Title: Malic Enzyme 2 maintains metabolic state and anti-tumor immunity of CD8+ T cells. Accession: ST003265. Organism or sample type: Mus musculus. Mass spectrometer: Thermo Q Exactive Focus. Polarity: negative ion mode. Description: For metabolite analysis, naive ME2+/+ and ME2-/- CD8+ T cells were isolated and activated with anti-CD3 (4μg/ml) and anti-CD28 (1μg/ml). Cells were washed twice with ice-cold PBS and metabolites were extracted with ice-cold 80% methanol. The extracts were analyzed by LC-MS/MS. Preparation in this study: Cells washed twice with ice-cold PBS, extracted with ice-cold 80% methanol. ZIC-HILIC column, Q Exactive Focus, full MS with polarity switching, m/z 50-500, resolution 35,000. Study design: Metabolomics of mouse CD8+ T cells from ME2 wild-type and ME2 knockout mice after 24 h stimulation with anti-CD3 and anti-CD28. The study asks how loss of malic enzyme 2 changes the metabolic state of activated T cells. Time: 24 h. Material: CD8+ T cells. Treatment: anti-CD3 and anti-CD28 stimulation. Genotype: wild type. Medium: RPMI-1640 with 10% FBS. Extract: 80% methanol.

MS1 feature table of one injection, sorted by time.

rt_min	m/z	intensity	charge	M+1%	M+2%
13.89	404.106	3.1e5	-	-	-
13.89	219.008	2.9e5	-	-	-
13.89	195.051	2.4e5	-	-	-
13.89	299.098	1.7e5	-	-	-
13.89	322.064	1.4e5	-	-	-
13.89	238.892	1.3e5	-	-	-
13.91	202.988	2.0e6	-	-	-
13.91	104.035	1.1e6	-	-	-
13.91	171.103	8.2e5	-	-	-
13.91	227.065	8.1e5	1	7	-
13.91	341.110	7.7e5	1	12	-
13.91	336.079	6.0e5	-	-	-
13.91	352.998	5.7e5	-	-	-
13.91	313.114	5.7e5	-	-	-
13.91	354.995	2.3e5	-	-	-
13.91	352.045	1.8e5	-	-	-
13.91	356.993	1.8e5	-	-	-
13.91	217.010	1.4e5	-	-	-
13.91	241.996	1.3e5	-	-	-
13.93	353.029	1.6e6	-	-	-
13.93	314.098	1.4e6	-	-	-
13.93	359.046	1.4e6	-	-	-
13.93	127.052	1.2e6	1	10	-
13.93	115.040	9.3e5	-	-	-
13.93	250.031	7.6e5	-	-	-
13.93	231.024	6.2e5	-	-	-
13.93	303.052	4.6e5	-	-	-
13.93	202.004	4.2e5	-	-	-
13.93	331.072	3.6e5	-	-	-
13.93	301.066	3.2e5	-	-	-
13.93	243.030	3.1e5	-	-	-
13.93	286.051	2.7e5	-	-	-
13.93	300.082	2.5e5	-	-	-
13.93	253.006	1.4e5	-	-	-
13.93	125.036	1.4e5	-	-	-
13.95	331.047	2.2e6	-	-	-
13.95	497.095	1.0e6	-	-	-
13.95	228.049	9.4e5	-	-	-
13.95	491.077	8.3e5	-	-	-
13.95	228.037	6.3e5	-	-	-
13.95	519.077	6.0e5	-	-	-
13.95	513.059	5.1e5	-	-	-
13.95	253.218	3.9e5	-	-	-
13.95	129.020	3.8e5	-	-	-
13.95	123.902	3.5e5	-	-	-
13.95	344.025	2.7e5	-	-	-
13.95	326.018	2.3e5	-	-	-
13.95	173.009	1.9e5	-	-	-
13.95	288.121	1.9e5	-	-	-
13.95	85.030	1.9e5	-	-	-
13.95	100.041	1.8e5	-	-	-
13.95	144.067	1.6e5	-	-	-
13.95	284.007	1.5e5	-	-	-
13.95	257.240	1.4e5	-	-	-
13.97	331.056	1.2e6	-	-	-
13.97	353.038	7.8e5	-	-	-
13.97	307.075	7.7e5	-	-	-
13.97	288.066	7.6e5	-	-	-
13.97	635.144	6.8e5	-	-	-
13.97	513.069	6.1e5	-	-	-
13.97	375.020	5.0e5	-	-	-
13.97	98.025	4.5e5	-	-	-
13.97	657.126	4.4e5	-	-	-
13.97	369.003	2.9e5	-	-	-
13.97	386.034	2.7e5	-	-	-
13.97	352.054	2.6e5	-	-	-
13.97	322.091	2.2e5	-	-	-
13.97	324.094	2.2e5	-	-	-
13.97	289.036	2.2e5	-	-	-
13.97	76.520	2.0e5	-	-	-
13.97	228.099	1.9e5	-	-	-
13.97	611.146	1.5e5	-	-	-
13.99	184.002	2.1e6	-	-	-
13.99	71.014	7.7e5	-	-	-
13.99	403.557	7.4e5	2	34	-
13.99	404.045	7.1e5	-	-	-
13.99	266.005	6.1e5	-	-	-
13.99	254.079	4.2e5	-	-	-
13.99	72.993	4.2e5	-	-	-
13.99	330.072	3.6e5	-	-	-
13.99	213.050	2.7e5	-	-	-
13.99	109.041	1.8e5	-	-	-
13.99	316.056	1.5e5	-	-	-
14.02	281.979	7.3e5	-	-	-
14.02	366.015	5.5e5	-	-	-
14.02	183.018	3.8e5	-	-	-
14.02	218.999	2.2e5	-	-	-
14.04	142.975	1.8e6	-	-	-
14.04	381.989	1.0e6	-	-	-
14.04	113.036	1.0e6	-	-	-
14.04	158.989	9.5e5	-	-	-
14.04	243.039	4.1e5	-	-	-
14.04	157.087	3.6e5	-	-	-
14.04	279.922	2.4e5	-	-	-
14.04	280.995	2.1e5	-	-	-
14.04	95.025	2.0e5	-	-	-
14.04	354.012	1.8e5	-	-	-
14.04	251.006	1.7e5	-	-	-
14.04	186.039	1.6e5	-	-	-
14.04	342.018	1.6e5	-	-	-
14.04	383.987	1.5e5	-	-	-
14.04	89.025	1.3e5	-	-	-
14.06	114.020	6.7e5	-	-	-
14.06	229.024	4.5e5	-	-	-
14.06	202.013	3.6e5	-	-	-
14.06	266.980	2.6e5	-	-	-
14.06	339.996	1.9e5	-	-	-
14.08	229.999	8.8e5	1	10	-
14.08	303.024	6.4e5	-	-	-
14.08	327.976	3.7e5	-	-	-
14.08	349.967	2.8e5	-	-	-
14.08	230.008	2.2e5	-	-	-
14.08	72.009	2.1e5	-	-	-
14.08	214.034	1.8e5	-	-	-
14.08	214.021	1.6e5	-	-	-
14.08	291.925	1.6e5	-	-	-
14.08	303.931	1.5e5	-	-	-
14.08	187.988	1.5e5	-	-	-
14.08	203.991	1.4e5	-	-	-
14.11	251.990	1.4e6	1	9	8
14.11	302.102	8.7e5	-	-	-
14.11	75.009	8.2e5	-	-	-
14.11	253.948	7.6e5	-	-	-
14.11	378.936	6.4e5	-	-	-
14.11	340.980	4.6e5	-	-	-
14.11	225.953	3.5e5	-	-	-
14.11	405.876	2.8e5	-	-	-
14.11	154.012	2.7e5	-	-	-
14.11	132.034	2.6e5	-	-	-
14.11	237.974	2.4e5	-	-	-
14.11	362.962	2.3e5	-	-	-
14.11	563.125	2.2e5	-	-	-
14.11	169.002	2.0e5	-	-	-
14.11	255.946	1.8e5	-	-	-
14.11	461.843	1.6e5	-	-	-
14.11	351.925	1.6e5	-	-	-
14.11	380.934	1.5e5	-	-	-
14.11	503.854	1.5e5	-	-	-
14.11	341.887	1.4e5	-	-	-
14.11	325.928	1.3e5	-	-	-
14.11	401.908	1.3e5	-	-	-
14.13	119.017	1.9e6	-	-	-
14.13	365.941	8.3e5	-	-	-
14.13	414.095	7.2e5	-	-	-
14.13	323.930	4.6e5	-	-	-
14.13	171.007	4.2e5	-	-	-
14.13	307.899	3.8e5	-	-	-
14.13	196.995	3.4e5	-	-	-
14.13	421.908	2.8e5	-	-	-
14.13	463.918	2.5e5	-	-	-
14.13	367.939	2.2e5	-	-	-
14.13	307.956	1.7e5	-	-	-
14.13	268.948	1.7e5	-	-	-
14.13	171.985	1.6e5	-	-	-
14.13	519.885	1.5e5	-	-	-
14.16	159.015	2.0e5	-	-	-
14.18	299.003	1.8e5	-	-	-
14.20	114.980	1.0e6	-	-	-
14.20	457.021	4.4e5	-	-	-
14.20	312.026	4.0e5	-	-	-
14.20	353.078	3.7e5	-	-	-
14.20	221.031	3.1e5	-	-	-
14.20	348.001	2.8e5	-	-	-
14.20	343.070	2.4e5	-	-	-
14.20	397.000	1.7e5	-	-	-
14.20	300.965	1.4e5	-	-	-
14.22	644.032	2.2e6	1	18	-
14.22	302.534	2.1e6	-	-	-
14.22	238.994	5.6e5	-	-	-
14.22	681.987	4.6e5	-	-	-
14.22	272.970	4.1e5	-	-	-
14.22	303.036	2.8e5	-	-	-
14.22	320.056	2.4e5	-	-	-
14.22	174.089	2.3e5	-	-	-
14.22	132.947	1.8e5	-	-	-
14.22	358.013	1.7e5	-	-	-
14.22	131.083	1.6e5	-	-	-
14.22	100.965	1.5e5	-	-	-
14.25	121.030	1.2e6	-	-	-
14.25	346.057	1.1e6	1	11	-
14.25	130.088	6.7e5	-	-	-
14.25	370.947	4.8e5	-	-	-
14.25	144.974	4.2e5	-	-	-
14.25	392.938	4.1e5	-	-	-
14.25	394.896	3.4e5	-	-	-
14.25	264.947	3.0e5	-	-	-
14.25	388.912	2.8e5	-	-	-
14.25	468.925	2.6e5	-	-	-
14.25	434.814	1.9e5	-	-	-
14.25	394.860	1.8e5	-	-	-
14.25	444.034	1.5e5	-	-	-
14.27	328.891	3.9e5	-	-	-
14.27	216.995	3.7e5	-	-	-
14.27	354.916	3.2e5	-	-	-
14.27	574.819	2.5e5	-	-	-
14.27	393.884	2.2e5	-	-	-
14.27	144.955	2.2e5	-	-	-
14.27	336.854	2.0e5	-	-	-
14.27	290.935	1.6e5	-	-	-
14.27	532.926	1.6e5	-	-	-
14.27	550.898	1.4e5	-	-	-
14.27	296.883	1.4e5	-	-	-
14.30	158.970	1.5e6	-	-	-
14.30	194.937	1.2e6	-	-	-
14.30	98.956	1.2e6	-	-	-
14.30	332.869	8.5e5	-	-	-
14.30	428.848	8.2e5	-	-	-
14.30	314.897	6.5e5	-	-	-
14.30	336.972	5.8e5	-	-	-
14.30	216.919	5.8e5	-	-	-
14.30	316.855	5.6e5	-	-	-
14.30	220.996	5.1e5	-	-	-
14.30	288.860	5.0e5	-	-	-
14.30	386.837	4.9e5	-	-	-
14.30	294.961	4.7e5	-	-	-
14.30	292.906	4.2e5	-	-	-
14.30	276.848	4.0e5	-	-	-
14.30	548.900	4.0e5	-	-	-
14.30	134.916	3.8e5	-	-	-
14.30	217.007	3.4e5	-	-	-
14.30	468.783	3.3e5	-	-	-
14.30	240.953	3.3e5	-	-	-
14.30	484.815	3.2e5	-	-	-
14.30	194.928	3.2e5	-	-	-
14.30	430.846	3.1e5	-	-	-
14.30	370.806	2.9e5	-	-	-
14.30	526.825	2.2e5	-	-	-
14.30	688.811	2.1e5	-	-	-
14.30	366.838	1.9e5	-	-	-
14.30	426.772	1.9e5	-	-	-
14.30	185.119	1.8e5	-	-	-
14.30	97.960	1.7e5	-	-	-
14.30	412.874	1.7e5	-	-	-
14.30	672.796	1.4e5	-	-	-
14.30	574.860	1.3e5	-	-	-
14.32	408.912	1.6e6	1	10	30
14.32	310.935	1.6e6	1	7	24
14.32	450.923	1.3e6	1	11	26
14.32	490.858	1.2e6	1	11	35
14.32	314.981	1.0e6	1	13	9
14.32	506.889	1.0e6	1	11	30
14.32	588.835	7.8e5	1	15	42
14.32	171.007	5.2e5	-	-	-
14.32	338.930	4.7e5	-	-	-
14.32	686.812	4.3e5	-	-	-
14.32	434.949	3.6e5	-	-	-
14.32	128.960	3.1e5	-	-	-
14.32	510.935	3.0e5	-	-	-
14.32	436.907	3.0e5	-	-	-
14.32	572.861	2.8e5	-	-	-
14.32	476.842	2.3e5	-	-	-
14.32	492.874	2.1e5	-	-	-
14.32	432.874	2.1e5	-	-	-
14.32	604.867	2.1e5	-	-	-
14.32	548.823	1.8e5	-	-	-
14.32	314.804	1.8e5	-	-	-
14.32	159.966	1.8e5	-	-	-
14.32	426.869	1.8e5	-	-	-
14.32	628.770	1.7e5	-	-	-
14.32	628.828	1.5e5	-	-	-
14.32	378.905	1.5e5	-	-	-
14.32	452.902	1.5e5	-	-	-
14.32	486.890	1.4e5	-	-	-
14.32	488.783	1.4e5	-	-	-
14.32	784.790	1.4e5	-	-	-
14.32	146.961	1.3e5	-	-	-
14.34	350.870	1.1e6	-	-	-
14.34	192.958	8.9e5	-	-	-
14.34	252.893	8.8e5	-	-	-
14.34	394.879	7.4e5	-	-	-
14.34	376.907	7.1e5	-	-	-
14.34	448.847	6.6e5	-	-	-
14.34	412.958	5.6e5	-	-	-
14.34	378.865	5.3e5	-	-	-
14.34	432.816	5.0e5	-	-	-
14.34	280.888	4.5e5	-	-	-
14.34	546.825	4.3e5	-	-	-
14.34	212.958	3.7e5	-	-	-
14.34	474.884	3.2e5	-	-	-
14.34	530.793	3.1e5	-	-	-
14.34	296.919	3.0e5	-	-	-
14.34	644.802	2.8e5	-	-	-
14.34	490.916	2.7e5	-	-	-
14.34	137.996	2.3e5	-	-	-
14.34	452.893	2.2e5	-	-	-
14.34	450.846	2.1e5	-	-	-
14.34	247.985	2.1e5	-	-	-
14.34	530.851	1.9e5	-	-	-
14.34	380.863	1.8e5	-	-	-
14.34	670.839	1.6e5	-	-	-
14.34	434.832	1.6e5	-	-	-
14.34	532.809	1.5e5	-	-	-
14.34	264.914	1.4e5	-	-	-
14.34	362.891	1.4e5	-	-	-
14.34	472.751	1.4e5	-	-	-
14.34	330.889	1.4e5	-	-	-
14.36	238.892	8.9e5	-	-	-
14.36	278.930	7.6e5	-	-	-
14.36	334.839	6.9e5	-	-	-
14.36	334.896	4.0e5	-	-	-
14.36	230.914	2.3e5	-	-	-
14.36	336.837	2.1e5	-	-	-
14.36	390.806	2.0e5	-	-	-
14.36	532.792	1.5e5	-	-	-
14.36	280.928	1.4e5	-	-	-
14.39	603.005	1.5e6	1	16	-
14.39	392.018	1.2e6	-	-	-
14.39	236.862	1.1e6	-	-	-
14.39	429.974	4.4e5	-	-	-
14.39	640.961	3.9e5	-	-	-
14.39	116.960	2.8e5	-	-	-
14.39	416.842	1.9e5	-	-	-
14.39	514.819	1.6e5	-	-	-
14.41	119.017	1.8e6	1	4	-
14.41	578.011	1.2e6	-	-	-
14.41	160.950	7.1e5	-	-	-
14.41	115.004	5.5e5	-	-	-
14.41	760.081	5.3e5	-	-	-
14.41	236.919	4.0e5	-	-	-
14.41	323.029	3.7e5	-	-	-
14.41	300.050	3.5e5	-	-	-
14.41	238.860	2.6e5	-	-	-
14.41	675.988	2.4e5	-	-	-
14.41	374.774	2.3e5	-	-	-
14.41	165.020	2.2e5	-	-	-
14.41	292.828	2.2e5	-	-	-
14.41	610.114	2.0e5	-	-	-
14.41	103.004	1.7e5	-	-	-
14.41	256.939	1.6e5	-	-	-
14.41	286.880	1.5e5	-	-	-
14.43	376.023	1.9e6	-	-	-
14.43	413.979	5.7e5	-	-	-
14.43	347.041	4.0e5	-	-	-
14.43	209.010	3.6e5	-	-	-
14.43	318.865	3.4e5	-	-	-
14.43	72.993	2.5e5	-	-	-
14.43	160.977	2.1e5	-	-	-
14.43	276.854	1.9e5	-	-	-
14.43	270.849	1.6e5	-	-	-
14.43	401.131	1.5e5	-	-	-
14.43	374.832	1.4e5	-	-	-
14.43	73.567	1.4e5	-	-	-
14.45	371.539	6.8e5	-	-	-
14.45	629.136	5.5e5	-	-	-
14.45	220.888	5.5e5	-	-	-
14.45	161.046	5.2e5	-	-	-
14.45	87.009	4.2e5	-	-	-
14.45	225.062	2.7e5	-	-	-
14.45	398.005	2.4e5	-	-	-
14.45	264.857	1.7e5	-	-	-
14.45	358.800	1.6e5	-	-	-
14.45	290.968	1.4e5	-	-	-
14.45	341.110	1.3e5	-	-	-
14.48	333.060	8.7e5	-	-	-
14.48	360.049	6.9e5	-	-	-
14.48	375.039	6.3e5	1	22	-
14.48	272.089	4.4e5	-	-	-
14.48	261.060	2.5e5	-	-	-
14.48	117.020	1.7e5	-	-	-
14.50	176.984	9.3e5	-	-	-
14.50	262.956	7.5e5	-	-	-
14.50	359.065	7.4e5	-	-	-
14.50	322.045	4.6e5	-	-	-
14.50	256.996	3.3e5	-	-	-
14.50	201.021	2.5e5	-	-	-
14.50	307.115	1.7e5	-	-	-
14.52	88.988	1.7e6	-	-	-
14.52	259.023	1.1e6	-	-	-
14.52	236.949	7.2e5	-	-	-
14.52	236.874	6.9e5	-	-	-
14.52	276.950	5.2e5	-	-	-
14.52	292.915	4.0e5	-	-	-
14.52	194.938	3.8e5	-	-	-
14.52	287.100	3.0e5	-	-	-
14.52	214.940	2.1e5	-	-	-
14.54	232.903	2.1e6	-	-	-
14.54	276.867	1.7e6	-	-	-
14.54	334.851	8.5e5	-	-	-
14.54	278.932	7.5e5	-	-	-
14.54	254.885	7.0e5	-	-	-
14.54	330.880	6.4e5	-	-	-
14.54	356.833	6.1e5	-	-	-
14.54	208.947	5.9e5	-	-	-
14.54	396.909	4.6e5	-	-	-
14.56	674.784	1.9e6	-	-	-
14.56	374.844	1.7e6	-	-	-
14.56	472.821	1.7e6	-	-	-
14.56	516.785	1.6e6	-	-	-
14.56	276.941	1.5e6	-	-	-
14.56	396.826	1.4e6	-	-	-
14.56	494.803	1.2e6	-	-	-
14.56	592.781	1.1e6	-	-	-
14.56	254.959	1.0e6	-	-	-
14.56	636.744	9.7e5	-	-	-
14.56	450.839	9.3e5	-	-	-
14.56	568.778	7.7e5	-	-	-
14.56	360.874	7.0e5	-	-	-
14.56	570.798	4.5e5	-	-	-
14.56	178.961	3.4e5	-	-	-
14.58	538.809	2.3e6	-	-	-
